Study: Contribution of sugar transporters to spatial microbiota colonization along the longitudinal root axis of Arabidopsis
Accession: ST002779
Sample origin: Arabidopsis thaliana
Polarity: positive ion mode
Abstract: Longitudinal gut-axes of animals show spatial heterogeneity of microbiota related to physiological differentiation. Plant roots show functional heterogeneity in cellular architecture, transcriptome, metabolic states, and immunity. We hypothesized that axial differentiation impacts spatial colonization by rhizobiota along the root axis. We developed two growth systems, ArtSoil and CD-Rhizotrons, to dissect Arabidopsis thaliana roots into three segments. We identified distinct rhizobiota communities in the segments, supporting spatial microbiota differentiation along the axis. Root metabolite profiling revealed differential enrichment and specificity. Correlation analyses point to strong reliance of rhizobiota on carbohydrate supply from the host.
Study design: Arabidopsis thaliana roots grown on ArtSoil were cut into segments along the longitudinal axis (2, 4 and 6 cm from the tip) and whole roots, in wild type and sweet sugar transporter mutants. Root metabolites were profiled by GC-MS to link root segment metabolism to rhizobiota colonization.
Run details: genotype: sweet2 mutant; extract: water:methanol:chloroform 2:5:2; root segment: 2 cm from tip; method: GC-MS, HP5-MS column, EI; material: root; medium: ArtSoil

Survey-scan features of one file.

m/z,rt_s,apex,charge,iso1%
261.1,802,1.6e3,-,-
83.0,802,1.9e3,-,-
271.2,802,1.0e4,1,27
295.1,803,1.9e3,1,30
305.1,804,2.4e3,-,-
205.1,805,8.5e3,1,25
395.1,805,1.7e3,1,38
394.2,805,2.7e3,-,-
319.1,805,2.0e3,1,29
333.1,805,1.8e3,-,-
189.0,805,2.0e3,-,-
88.0,805,1.7e3,-,-
116.0,806,1.3e4,-,-
103.0,806,7.8e3,-,-
161.1,806,5.3e3,-,-
101.0,806,4.5e3,-,-
145.0,806,2.1e3,-,-
345.0,806,1.8e3,-,-
243.0,807,2.5e3,-,-
98.0,807,2.2e3,-,-
304.1,807,2.0e3,-,-
259.1,809,1.3e4,1,26
349.1,809,9.8e3,1,34
231.1,809,6.7e3,-,-
187.0,809,2.7e3,-,-
97.0,809,2.3e3,-,-
243.1,810,1.2e4,-,-
186.1,810,4.0e3,-,-
171.1,811,1.2e4,-,-
261.1,811,2.6e3,-,-
277.1,811,4.6e3,1,32
294.1,811,4.0e3,1,26
319.1,811,1.3e4,1,31
307.1,811,1.3e4,1,31
334.1,811,1.1e4,-,-
293.1,811,9.3e3,-,-
191.0,811,8.1e3,-,-
335.1,811,5.9e3,1,26
305.1,811,5.5e3,-,-
306.1,811,3.8e3,-,-
